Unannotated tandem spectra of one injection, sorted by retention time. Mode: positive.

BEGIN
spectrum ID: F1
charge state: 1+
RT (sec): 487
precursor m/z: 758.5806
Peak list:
60.082 0.08,
71.075 0.03,
86.098 0.36,
125.002 0.23,
184.076 1.00,
758.580 0.61
END

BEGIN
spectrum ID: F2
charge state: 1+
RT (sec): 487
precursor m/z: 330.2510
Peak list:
55.056 0.17,
61.012 0.16,
67.056 0.21,
69.072 0.25,
81.072 0.42,
83.087 0.14,
95.087 0.36,
97.103 0.14,
109.103 0.18,
123.119 0.11,
193.198 0.30,
217.198 0.12,
313.224 1.00,
330.251 0.35
END

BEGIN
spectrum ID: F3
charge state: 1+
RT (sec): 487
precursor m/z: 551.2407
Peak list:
70.997 0.06,
72.083 0.05,
91.056 0.22,
98.008 1.00,
105.072 0.06,
116.018 0.07,
117.072 0.11,
129.072 0.10,
143.084 0.14,
146.099 0.13,
188.056 0.06,
347.163 0.06,
507.250 0.48,
551.240 0.77
END

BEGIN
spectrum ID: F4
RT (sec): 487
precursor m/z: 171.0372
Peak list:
55.056 0.09,
72.046 0.51,
78.999 0.17,
83.087 0.16,
89.073 0.52,
97.010 0.86,
102.015 0.05,
120.026 0.42,
130.010 0.42,
130.969 0.07,
143.042 0.06,
148.021 1.00,
148.979 0.19,
171.037 0.12
END

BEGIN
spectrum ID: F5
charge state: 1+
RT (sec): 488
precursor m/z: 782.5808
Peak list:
60.083 0.08,
71.075 0.04,
86.098 0.39,
125.002 0.24,
184.076 1.00,
782.580 0.62
END

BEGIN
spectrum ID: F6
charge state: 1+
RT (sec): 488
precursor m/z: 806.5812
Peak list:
60.083 0.09,
71.075 0.05,
86.098 0.41,
125.002 0.26,
184.076 1.00,
806.580 0.65
END

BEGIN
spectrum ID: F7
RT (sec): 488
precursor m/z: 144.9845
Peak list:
57.035 0.03,
62.931 0.28,
71.051 0.12,
81.035 0.04,
93.039 0.04,
99.046 0.43,
103.957 0.04,
121.968 1.00,
122.021 0.03,
127.041 0.13,
144.984 0.16
END

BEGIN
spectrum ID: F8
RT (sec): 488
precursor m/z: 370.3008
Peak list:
57.035 0.03,
60.083 0.10,
67.056 0.03,
69.072 0.04,
81.072 0.06,
83.087 0.04,
85.030 1.00,
95.087 0.06,
99.046 0.03,
109.103 0.05,
135.119 0.04,
147.119 0.03,
161.135 0.03,
370.300 0.97
END

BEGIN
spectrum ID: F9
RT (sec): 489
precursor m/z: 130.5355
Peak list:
56.051 0.04,
60.988 0.04,
78.999 0.11,
84.046 0.33,
84.083 0.52,
85.009 0.11,
86.062 0.04,
93.039 0.04,
97.010 1.00,
108.025 0.10,
120.026 0.40,
125.963 0.05
END

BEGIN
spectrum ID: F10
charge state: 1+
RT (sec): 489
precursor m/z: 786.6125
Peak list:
60.083 0.08,
71.075 0.04,
86.098 0.40,
125.002 0.24,
184.076 1.00,
185.080 0.03,
786.609 0.57
END

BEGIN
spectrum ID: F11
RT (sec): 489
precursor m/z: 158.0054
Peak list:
78.999 0.10,
97.010 0.41,
106.994 0.24,
112.114 0.03,
120.026 0.05,
125.005 1.00,
130.010 0.05,
148.021 0.15
END

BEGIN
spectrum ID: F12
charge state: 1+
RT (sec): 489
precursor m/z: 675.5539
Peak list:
60.083 0.08,
86.098 0.38,
104.109 0.03,
125.002 0.24,
184.076 1.00,
675.553 0.50
END

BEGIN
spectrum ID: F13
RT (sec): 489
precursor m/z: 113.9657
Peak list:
68.051 0.48,
69.072 0.06,
72.083 0.07,
72.939 1.00,
83.087 0.07,
86.062 0.12,
86.073 0.47,
90.950 0.47,
91.003 0.37,
96.083 0.06,
100.008 0.08,
104.084 0.10,
108.960 0.09,
113.966 0.27
END

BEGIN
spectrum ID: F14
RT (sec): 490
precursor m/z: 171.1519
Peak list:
55.056 0.10,
72.046 0.48,
78.999 0.13,
83.087 0.15,
89.073 0.54,
89.942 0.08,
97.010 0.83,
120.026 0.43,
125.963 0.07,
130.010 0.38,
130.968 0.12,
148.021 1.00,
148.979 0.35,
171.152 0.79
END

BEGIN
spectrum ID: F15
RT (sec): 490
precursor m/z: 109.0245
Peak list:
67.056 0.04,
75.000 0.04,
77.003 0.08,
86.008 1.00,
87.006 0.28,
95.014 0.14,
96.011 0.04,
98.015 0.10,
109.024 0.05
END

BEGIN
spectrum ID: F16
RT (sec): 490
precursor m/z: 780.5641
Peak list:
57.071 0.04,
60.083 0.08,
67.056 0.05,
70.067 0.04,
71.075 0.05,
71.087 0.03,
81.072 0.05,
84.083 0.03,
86.098 0.43,
95.088 0.04,
125.002 0.17,
146.984 0.21,
184.076 0.67,
780.563 1.00
END

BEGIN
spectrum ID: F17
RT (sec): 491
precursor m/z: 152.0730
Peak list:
79.001 0.09,
87.006 0.07,
88.006 1.00,
97.012 0.88,
99.015 0.05,
100.016 0.11,
106.017 0.07,
110.062 0.68,
111.022 0.73,
115.966 0.21,
116.974 0.05,
133.977 0.14,
138.982 0.08,
152.073 0.79
END

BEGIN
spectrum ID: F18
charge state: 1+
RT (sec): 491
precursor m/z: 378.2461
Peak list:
55.056 0.05,
67.056 0.06,
69.072 0.03,
79.056 0.06,
81.072 0.05,
82.067 0.23,
91.056 0.03,
93.072 0.07,
95.088 0.04,
96.083 0.05,
245.230 0.04,
262.257 1.00,
360.235 0.07,
378.246 0.21
END

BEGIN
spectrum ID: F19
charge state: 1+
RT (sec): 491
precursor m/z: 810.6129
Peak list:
60.083 0.08,
71.075 0.04,
86.098 0.41,
98.986 0.03,
125.002 0.23,
184.076 1.00,
810.611 0.57
END

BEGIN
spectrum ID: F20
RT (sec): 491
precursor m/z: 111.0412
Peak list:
78.001 0.04,
79.001 0.05,
87.006 0.41,
88.006 1.00,
96.011 0.08,
97.011 0.96,
99.015 0.12,
100.013 0.05,
106.017 0.03
END

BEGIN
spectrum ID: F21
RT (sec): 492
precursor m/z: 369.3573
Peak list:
67.056 0.08,
81.072 0.19,
83.087 0.08,
93.072 0.08,
95.087 0.16,
105.072 0.08,
107.088 0.07,
109.103 0.15,
119.088 0.08,
133.103 0.08,
135.119 0.13,
147.119 0.21,
161.135 0.14,
369.357 1.00
END

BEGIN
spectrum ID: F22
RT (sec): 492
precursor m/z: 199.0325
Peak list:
55.936 0.05,
74.098 0.17,
78.999 0.11,
97.010 0.26,
100.078 0.04,
106.994 0.48,
125.005 1.00,
128.953 0.08,
130.010 0.04,
146.963 0.09,
148.021 0.11,
158.005 0.49,
158.963 0.04,
176.016 0.36
END

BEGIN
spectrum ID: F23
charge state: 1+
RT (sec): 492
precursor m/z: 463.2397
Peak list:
73.030 0.08,
85.030 0.20,
95.015 0.15,
113.025 0.10,
141.020 0.36,
149.062 0.14,
163.078 0.09,
165.094 0.10,
191.110 0.62,
205.125 0.38,
217.126 0.25,
245.157 0.08,
287.205 0.61,
463.240 1.00
END

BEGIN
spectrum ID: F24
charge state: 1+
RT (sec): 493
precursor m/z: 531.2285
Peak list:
199.024 0.01,
309.187 0.14,
350.213 0.01,
355.193 0.20,
396.220 0.01,
485.221 0.02,
531.228 1.00
END

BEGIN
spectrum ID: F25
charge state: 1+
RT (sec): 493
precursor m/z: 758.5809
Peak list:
60.083 0.08,
71.075 0.03,
86.098 0.36,
98.986 0.03,
125.002 0.23,
184.076 1.00,
758.580 0.62
END

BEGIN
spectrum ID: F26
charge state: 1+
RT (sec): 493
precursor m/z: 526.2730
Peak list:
85.032 0.08,
95.016 0.05,
113.027 0.05,
141.022 0.23,
149.062 0.07,
163.078 0.06,
165.094 0.05,
191.110 0.35,
205.125 0.30,
217.126 0.12,
245.158 0.16,
287.205 0.41,
463.239 1.00,
526.272 0.29
END

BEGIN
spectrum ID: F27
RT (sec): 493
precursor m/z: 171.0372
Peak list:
55.056 0.09,
72.046 0.52,
78.999 0.14,
83.087 0.12,
89.073 0.56,
97.010 0.88,
107.952 0.06,
120.026 0.46,
125.963 0.06,
130.010 0.40,
130.969 0.05,
148.021 1.00,
148.979 0.20,
171.037 0.11
END

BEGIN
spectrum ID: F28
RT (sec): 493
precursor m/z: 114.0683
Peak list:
55.056 0.01,
68.051 0.10,
69.072 0.02,
72.046 0.02,
72.939 0.28,
79.056 0.01,
86.062 0.02,
86.073 0.10,
90.950 0.12,
91.003 0.10,
100.008 0.02,
104.084 0.03,
108.960 0.04,
114.068 1.00
END

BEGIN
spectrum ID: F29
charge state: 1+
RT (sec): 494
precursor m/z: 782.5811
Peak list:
60.083 0.09,
71.075 0.04,
86.098 0.39,
98.986 0.03,
125.002 0.24,
184.076 1.00,
782.580 0.58
END

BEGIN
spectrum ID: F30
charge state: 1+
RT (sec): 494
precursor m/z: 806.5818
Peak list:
60.083 0.09,
71.075 0.05,
86.098 0.45,
98.986 0.04,
125.002 0.27,
184.076 1.00,
806.581 0.71
END

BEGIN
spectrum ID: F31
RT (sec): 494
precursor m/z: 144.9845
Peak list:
62.931 0.27,
71.051 0.10,
81.036 0.04,
93.038 0.03,
99.046 0.35,
103.957 0.04,
121.968 1.00,
127.041 0.08,
144.984 0.17
END

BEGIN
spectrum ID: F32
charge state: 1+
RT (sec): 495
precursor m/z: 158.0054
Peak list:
78.999 0.12,
97.010 0.41,
106.994 0.25,
112.114 0.04,
120.026 0.05,
125.005 1.00,
130.010 0.05,
148.021 0.16
END

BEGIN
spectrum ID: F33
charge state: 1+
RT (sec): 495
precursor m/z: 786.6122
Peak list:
60.083 0.09,
71.075 0.04,
86.098 0.38,
98.986 0.03,
125.002 0.23,
184.076 1.00,
185.080 0.03,
786.610 0.62
END

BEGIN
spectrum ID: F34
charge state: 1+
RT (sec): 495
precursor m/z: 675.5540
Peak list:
60.083 0.09,
86.098 0.38,
125.002 0.25,
184.076 1.00,
675.553 0.53
END

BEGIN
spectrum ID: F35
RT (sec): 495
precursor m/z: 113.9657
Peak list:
68.051 0.51,
69.072 0.04,
72.046 0.06,
72.082 0.04,
72.939 1.00,
83.088 0.06,
86.062 0.09,
86.073 0.38,
90.950 0.40,
91.003 0.34,
96.954 0.03,
104.084 0.05,
108.960 0.10,
113.966 0.27
END

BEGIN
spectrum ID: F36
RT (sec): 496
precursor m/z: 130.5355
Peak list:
60.988 0.04,
67.937 0.05,
78.999 0.13,
84.046 0.33,
84.083 0.42,
85.009 0.15,
94.014 0.05,
97.010 1.00,
108.025 0.10,
120.026 0.39,
125.963 0.05
END

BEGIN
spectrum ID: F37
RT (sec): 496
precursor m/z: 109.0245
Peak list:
74.999 0.06,
77.003 0.09,
86.008 1.00,
87.006 0.26,
95.014 0.12,
96.011 0.04,
98.015 0.12,
109.025 0.05
END

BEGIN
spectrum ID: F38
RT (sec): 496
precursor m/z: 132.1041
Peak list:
69.072 0.04,
86.098 1.00,
88.006 0.10,
89.004 0.05,
97.012 0.11,
98.009 0.04,
112.020 0.03,
132.104 0.03
END

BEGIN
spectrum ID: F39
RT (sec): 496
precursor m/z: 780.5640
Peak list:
57.072 0.04,
60.082 0.05,
67.056 0.06,
70.067 0.04,
71.075 0.06,
71.087 0.03,
81.072 0.06,
84.083 0.02,
86.098 0.42,
95.087 0.06,
125.002 0.15,
146.984 0.23,
184.076 0.61,
780.563 1.00
END

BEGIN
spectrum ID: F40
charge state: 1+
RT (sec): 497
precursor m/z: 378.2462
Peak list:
55.056 0.06,
67.056 0.07,
69.072 0.03,
79.056 0.06,
81.072 0.07,
82.067 0.24,
93.072 0.05,
95.087 0.05,
96.083 0.06,
245.230 0.04,
262.257 1.00,
299.143 0.03,
360.235 0.10,
378.246 0.19
END

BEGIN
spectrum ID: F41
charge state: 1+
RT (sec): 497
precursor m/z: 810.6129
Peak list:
60.083 0.09,
71.075 0.04,
86.098 0.42,
98.986 0.03,
125.002 0.24,
184.076 1.00,
810.611 0.64
END

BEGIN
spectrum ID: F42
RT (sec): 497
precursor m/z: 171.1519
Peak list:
55.056 0.09,
72.046 0.49,
78.999 0.14,
83.087 0.14,
89.073 0.56,
89.942 0.09,
97.010 0.85,
107.952 0.10,
120.026 0.47,
130.010 0.43,
130.968 0.13,
148.021 1.00,
148.979 0.41,
171.152 0.82
END

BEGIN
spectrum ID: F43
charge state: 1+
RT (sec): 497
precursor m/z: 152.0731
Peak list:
79.001 0.10,
87.006 0.08,
88.006 1.00,
97.012 0.89,
99.015 0.05,
100.016 0.13,
106.017 0.06,
110.062 0.62,
111.022 0.78,
115.966 0.21,
116.974 0.05,
133.977 0.14,
138.982 0.08,
152.073 0.76
END

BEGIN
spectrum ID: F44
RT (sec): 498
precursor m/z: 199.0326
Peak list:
55.936 0.06,
74.098 0.17,
78.999 0.08,
97.010 0.21,
100.078 0.05,
106.994 0.41,
125.005 1.00,
128.953 0.09,
130.010 0.05,
146.964 0.07,
148.021 0.10,
158.005 0.45,
158.964 0.05,
176.016 0.42
END

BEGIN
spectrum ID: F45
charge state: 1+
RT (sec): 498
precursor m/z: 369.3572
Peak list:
67.056 0.07,
69.072 0.07,
81.072 0.16,
83.087 0.08,
93.072 0.09,
95.087 0.17,
105.072 0.09,
109.103 0.16,
119.088 0.08,
133.103 0.09,
135.119 0.14,
147.119 0.22,
161.135 0.16,
369.357 1.00
END

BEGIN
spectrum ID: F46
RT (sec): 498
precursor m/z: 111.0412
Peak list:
79.001 0.03,
87.006 0.66,
88.006 1.00,
96.011 0.12,
97.011 0.76,
99.015 0.12,
100.013 0.05,
106.017 0.06
END

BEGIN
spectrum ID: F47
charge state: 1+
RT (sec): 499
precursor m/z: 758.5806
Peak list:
60.082 0.08,
71.075 0.04,
86.098 0.38,
125.002 0.24,
184.076 1.00,
758.580 0.63
END

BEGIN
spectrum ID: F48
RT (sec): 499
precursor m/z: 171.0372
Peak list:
55.056 0.09,
72.046 0.51,
72.939 0.06,
78.999 0.13,
83.087 0.14,
89.073 0.52,
97.010 0.81,
120.026 0.41,
125.963 0.06,
130.010 0.39,
130.969 0.06,
148.021 1.00,
148.979 0.23,
171.037 0.09
END

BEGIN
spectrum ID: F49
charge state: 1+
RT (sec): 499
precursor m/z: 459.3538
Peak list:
81.072 0.14,
95.087 0.25,
105.072 0.13,
107.088 0.18,
109.103 0.13,
119.088 0.30,
121.103 0.22,
149.135 0.15,
175.151 0.15,
177.166 1.00,
189.167 0.21,
203.183 0.14,
441.342 0.73,
459.353 0.27
END

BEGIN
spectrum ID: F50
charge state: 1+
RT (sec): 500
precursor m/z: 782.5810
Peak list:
60.083 0.08,
71.075 0.04,
86.098 0.40,
98.986 0.03,
125.002 0.25,
184.076 1.00,
782.580 0.62
END

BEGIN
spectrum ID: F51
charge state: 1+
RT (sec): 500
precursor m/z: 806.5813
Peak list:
60.082 0.09,
71.075 0.05,
86.098 0.45,
98.986 0.04,
125.002 0.25,
184.076 1.00,
806.580 0.66
END

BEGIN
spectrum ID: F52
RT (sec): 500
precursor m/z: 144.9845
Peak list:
62.931 0.28,
71.051 0.09,
99.046 0.33,
103.958 0.05,
121.968 1.00,
127.041 0.08,
144.984 0.16
END

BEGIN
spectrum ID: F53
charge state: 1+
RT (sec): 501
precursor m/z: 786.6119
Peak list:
60.082 0.09,
71.075 0.04,
86.098 0.38,
98.986 0.03,
125.002 0.26,
184.076 1.00,
786.609 0.58
END

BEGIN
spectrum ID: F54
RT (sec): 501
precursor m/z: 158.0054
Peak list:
78.999 0.10,
97.010 0.43,
106.994 0.26,
112.114 0.03,
120.026 0.05,
125.005 1.00,
130.010 0.06,
148.021 0.14
END

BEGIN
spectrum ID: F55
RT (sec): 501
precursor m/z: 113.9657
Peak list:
68.051 0.36,
69.072 0.06,
72.939 1.00,
79.056 0.05,
81.998 0.07,
86.062 0.05,
86.073 0.35,
90.950 0.48,
91.003 0.30,
96.046 0.06,
100.008 0.05,
104.084 0.06,
108.960 0.09,
113.966 0.26
END

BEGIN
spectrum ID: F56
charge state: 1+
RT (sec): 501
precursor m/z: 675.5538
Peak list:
60.082 0.08,
86.098 0.36,
104.109 0.03,
125.002 0.25,
184.076 1.00,
675.553 0.50
END

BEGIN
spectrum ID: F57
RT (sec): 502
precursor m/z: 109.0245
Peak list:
75.000 0.03,
77.003 0.09,
86.008 1.00,
87.006 0.33,
95.014 0.14,
96.011 0.05,
98.015 0.08,
109.024 0.04
END

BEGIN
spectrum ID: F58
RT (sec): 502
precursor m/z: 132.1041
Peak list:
69.072 0.06,
86.098 1.00,
88.006 0.10,
89.004 0.05,
97.012 0.13,
98.009 0.05,
132.104 0.04
END

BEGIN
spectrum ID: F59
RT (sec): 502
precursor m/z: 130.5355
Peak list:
56.051 0.04,
60.988 0.04,
67.937 0.05,
78.999 0.09,
84.046 0.32,
84.083 0.45,
85.009 0.18,
86.062 0.04,
93.039 0.04,
94.014 0.04,
97.010 1.00,
108.025 0.11,
120.026 0.39,
125.963 0.05
END

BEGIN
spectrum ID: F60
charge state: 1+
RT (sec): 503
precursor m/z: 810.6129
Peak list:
60.082 0.09,
71.075 0.04,
86.098 0.41,
98.986 0.03,
104.109 0.03,
125.002 0.24,
184.076 1.00,
810.612 0.63
END

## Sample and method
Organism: Homo sapiens
Study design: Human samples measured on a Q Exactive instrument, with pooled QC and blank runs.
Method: Q Exactive
Title: data grenoble-08-06-2020-blabla
